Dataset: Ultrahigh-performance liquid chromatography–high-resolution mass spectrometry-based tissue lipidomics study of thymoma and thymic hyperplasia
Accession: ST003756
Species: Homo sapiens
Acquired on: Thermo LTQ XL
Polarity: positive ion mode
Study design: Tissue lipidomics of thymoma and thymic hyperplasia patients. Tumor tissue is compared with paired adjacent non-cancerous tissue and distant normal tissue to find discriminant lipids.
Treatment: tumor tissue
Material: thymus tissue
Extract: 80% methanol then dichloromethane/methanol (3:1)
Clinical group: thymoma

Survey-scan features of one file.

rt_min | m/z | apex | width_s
7.78 | 784.848 | 2.0e4 | 11
7.78 | 794.982 | 1.8e4 | 4
7.78 | 811.529 | 1.6e4 | 15
7.79 | 797.604 | 2.5e4 | 8
7.79 | 779.541 | 2.1e4 | 12
7.79 | 198.750 | 2.0e4 | 9
7.79 | 810.446 | 1.4e4 | 10
7.79 | 785.944 | 1.4e4 | 7
7.81 | 784.451 | 4.0e4 | 16
7.81 | 196.868 | 3.9e4 | 4
7.81 | 810.481 | 2.3e4 | 15
7.81 | 199.360 | 1.4e4 | 14
7.82 | 811.646 | 4.3e4 | 6
7.82 | 684.545 | 2.3e4 | 12
7.82 | 575.469 | 1.9e4 | 10
7.82 | 834.621 | 1.5e4 | 6
7.84 | 778.538 | 5.0e4 | 12
7.84 | 202.652 | 3.1e4 | 16
7.84 | 832.579 | 2.0e4 | 13
7.84 | 429.292 | 1.6e4 | 17
7.84 | 785.759 | 1.4e4 | 7
7.85 | 799.590 | 3.1e4 | 9
7.85 | 601.485 | 2.3e4 | 10
7.85 | 742.510 | 1.8e4 | 12
7.85 | 202.903 | 1.5e4 | 13
7.85 | 758.537 | 1.4e4 | 12
7.86 | 810.658 | 4.9e4 | 10
7.86 | 810.532 | 4.4e4 | 12
7.86 | 810.676 | 4.1e4 | 14
7.86 | 810.498 | 2.2e4 | 12
7.86 | 810.472 | 1.8e4 | 12
7.86 | 601.504 | 1.4e4 | 5
7.88 | 810.633 | 1.1e5 | 14
7.88 | 785.548 | 5.1e4 | 5
7.88 | 810.516 | 3.2e4 | 12
7.88 | 746.602 | 2.9e4 | 14
7.88 | 810.748 | 1.7e4 | 5
7.88 | 785.510 | 1.5e4 | 6
7.88 | 758.603 | 1.4e4 | 7
7.89 | 774.601 | 6.9e4 | 10
7.89 | 810.715 | 2.1e4 | 12
7.91 | 840.561 | 4.0e4 | 15
7.92 | 773.606 | 1.4e4 | 6
7.94 | 614.176 | 3.3e4 | 11
7.94 | 606.507 | 1.6e4 | 11
7.94 | 816.569 | 1.5e4 | 17
7.95 | 796.627 | 3.5e4 | 6
7.95 | 638.212 | 2.1e4 | 12
7.97 | 708.554 | 4.5e4 | 12
7.97 | 768.483 | 1.6e4 | 14
7.98 | 880.587 | 1.4e5 | 13
7.98 | 886.628 | 1.4e5 | 13
7.98 | 800.554 | 2.9e4 | 13
8.00 | 768.518 | 2.7e4 | 14
8.01 | 784.554 | 3.1e4 | 6
8.03 | 794.573 | 6.9e4 | 13
8.03 | 562.528 | 2.0e4 | 29
8.03 | 111.091 | 1.4e4 | 14
8.04 | 762.527 | 3.9e4 | 34
8.04 | 198.751 | 1.5e4 | 5
8.04 | 761.579 | 1.3e4 | 9
8.06 | 768.638 | 2.6e4 | 15
8.06 | 768.655 | 2.4e4 | 8
8.06 | 794.687 | 1.8e4 | 9
8.06 | 768.489 | 1.8e4 | 8
8.06 | 192.150 | 1.7e4 | 15
8.06 | 786.609 | 1.6e4 | 8
8.06 | 768.685 | 1.5e4 | 9
8.06 | 795.657 | 1.5e4 | 5
8.06 | 768.707 | 1.5e4 | 12
8.07 | 795.574 | 4.0e4 | 13
8.07 | 391.283 | 3.8e4 | 38
8.07 | 795.649 | 3.8e4 | 11
8.07 | 102.091 | 3.5e4 | 52
8.07 | 768.696 | 1.6e4 | 11
8.07 | 768.498 | 1.5e4 | 13
8.07 | 768.676 | 1.4e4 | 14
8.09 | 769.569 | 3.9e4 | 10
8.09 | 768.664 | 2.7e4 | 15
8.09 | 198.654 | 2.2e4 | 14
8.10 | 818.565 | 3.1e4 | 11
8.10 | 702.585 | 1.8e4 | 11
8.12 | 568.564 | 8.9e4 | 10
8.12 | 311.013 | 2.5e4 | 30
8.12 | 816.584 | 1.5e4 | 11
8.13 | 794.630 | 8.6e4 | 16
8.13 | 794.528 | 3.3e4 | 8
8.13 | 770.569 | 1.8e4 | 13
8.13 | 795.560 | 1.7e4 | 10
8.15 | 795.581 | 4.7e4 | 12
8.15 | 769.622 | 2.5e4 | 8
8.15 | 633.525 | 2.0e4 | 23
8.16 | 794.644 | 8.3e4 | 13
8.16 | 569.567 | 2.7e4 | 9
8.16 | 794.662 | 2.7e4 | 5
8.16 | 528.306 | 1.9e4 | 13
8.16 | 794.694 | 1.8e4 | 13
8.16 | 784.541 | 1.5e4 | 11
8.23 | 632.523 | 4.8e4 | 21
8.24 | 834.629 | 4.0e4 | 5
8.24 | 747.596 | 1.8e4 | 14
8.26 | 196.866 | 3.3e4 | 7
8.26 | 836.634 | 2.1e4 | 6
8.26 | 522.522 | 1.6e4 | 14
8.26 | 810.482 | 1.4e4 | 16
8.27 | 198.747 | 2.2e4 | 4
8.27 | 812.645 | 1.4e4 | 14
8.27 | 773.548 | 1.4e4 | 10
8.29 | 810.531 | 4.0e4 | 8
8.29 | 837.596 | 3.0e4 | 11
8.29 | 208.652 | 1.8e4 | 15
8.29 | 794.984 | 1.6e4 | 13
8.29 | 625.499 | 1.5e4 | 5
8.30 | 724.471 | 2.0e4 | 13
8.32 | 811.676 | 2.0e4 | 16
8.32 | 198.752 | 1.7e4 | 4
8.32 | 772.539 | 1.4e4 | 8
8.33 | 834.635 | 7.3e4 | 16
8.33 | 811.577 | 5.0e4 | 18
8.33 | 202.652 | 2.3e4 | 20
8.33 | 725.494 | 2.0e4 | 7
8.33 | 724.580 | 1.7e4 | 8
8.33 | 781.592 | 1.4e4 | 8
8.34 | 269.283 | 4.3e4 | 14
8.34 | 604.579 | 3.5e4 | 13
8.34 | 810.504 | 2.4e4 | 13
8.34 | 810.473 | 1.5e4 | 10
8.36 | 810.562 | 1.1e5 | 13
8.36 | 834.559 | 6.7e4 | 13
8.36 | 834.642 | 5.0e4 | 8
8.36 | 810.542 | 3.4e4 | 4
8.36 | 810.698 | 2.8e4 | 10
8.36 | 834.541 | 2.2e4 | 14
8.36 | 834.702 | 1.6e4 | 12
8.36 | 772.625 | 1.5e4 | 7
8.36 | 640.550 | 1.5e4 | 22
8.36 | 724.602 | 1.5e4 | 9
8.37 | 810.628 | 1.2e5 | 17
8.37 | 811.646 | 4.3e4 | 16
8.37 | 835.637 | 3.9e4 | 15
8.37 | 196.860 | 3.6e4 | 6
8.37 | 810.677 | 3.2e4 | 6
8.37 | 836.575 | 3.1e4 | 13
8.37 | 198.744 | 2.6e4 | 8
8.37 | 706.510 | 2.0e4 | 6
8.37 | 794.971 | 1.9e4 | 15
8.37 | 810.712 | 1.8e4 | 19
8.37 | 681.453 | 1.5e4 | 5
8.39 | 311.330 | 1.3e5 | 13
8.39 | 810.570 | 8.2e4 | 15
8.39 | 814.609 | 3.1e4 | 19
8.39 | 607.375 | 2.2e4 | 14
8.39 | 750.518 | 2.1e4 | 7
8.39 | 811.660 | 2.1e4 | 16
8.39 | 834.529 | 1.6e4 | 4
8.40 | 750.503 | 2.4e4 | 7
8.40 | 837.595 | 2.1e4 | 9
8.40 | 836.548 | 1.5e4 | 11
8.40 | 764.572 | 1.4e4 | 13
8.42 | 724.594 | 1.5e4 | 18
8.42 | 681.502 | 1.5e4 | 12
8.43 | 196.863 | 3.9e4 | 16
8.43 | 824.613 | 2.8e4 | 13
8.43 | 551.310 | 2.1e4 | 12
8.43 | 429.272 | 1.6e4 | 14
8.43 | 181.134 | 1.5e4 | 16
8.45 | 784.612 | 3.2e4 | 13
8.45 | 680.451 | 2.9e4 | 10
8.45 | 773.607 | 1.9e4 | 14
8.45 | 744.569 | 1.8e4 | 11
8.45 | 751.573 | 1.7e4 | 13
8.45 | 198.751 | 1.6e4 | 5
8.45 | 746.507 | 1.5e4 | 13
8.45 | 784.538 | 1.4e4 | 6
8.46 | 736.541 | 6.4e4 | 13
8.46 | 724.495 | 3.4e4 | 6
8.46 | 844.617 | 1.8e4 | 13
8.48 | 800.614 | 8.6e4 | 13
8.48 | 146.165 | 3.2e4 | 13
8.48 | 794.623 | 1.6e4 | 13
8.49 | 836.654 | 2.3e4 | 13
8.49 | 750.484 | 1.4e4 | 7
8.51 | 755.539 | 1.0e5 | 12
8.51 | 582.507 | 3.5e4 | 14
8.51 | 123.054 | 2.6e4 | 21
8.52 | 772.607 | 8.9e4 | 12
8.52 | 806.602 | 2.0e4 | 13
8.52 | 836.538 | 1.4e4 | 10
8.54 | 384.345 | 1.5e4 | 21
8.55 | 818.601 | 3.2e4 | 14
8.55 | 174.159 | 2.4e4 | 15
8.55 | 931.605 | 2.3e4 | 11
8.57 | 684.554 | 8.7e4 | 9
8.57 | 686.569 | 5.0e4 | 10
8.57 | 196.865 | 2.5e4 | 6
8.57 | 818.565 | 2.0e4 | 17
8.57 | 912.643 | 1.5e4 | 12
8.57 | 111.091 | 1.5e4 | 12
8.58 | 177.033 | 5.2e4 | 15
8.58 | 719.604 | 2.1e4 | 11
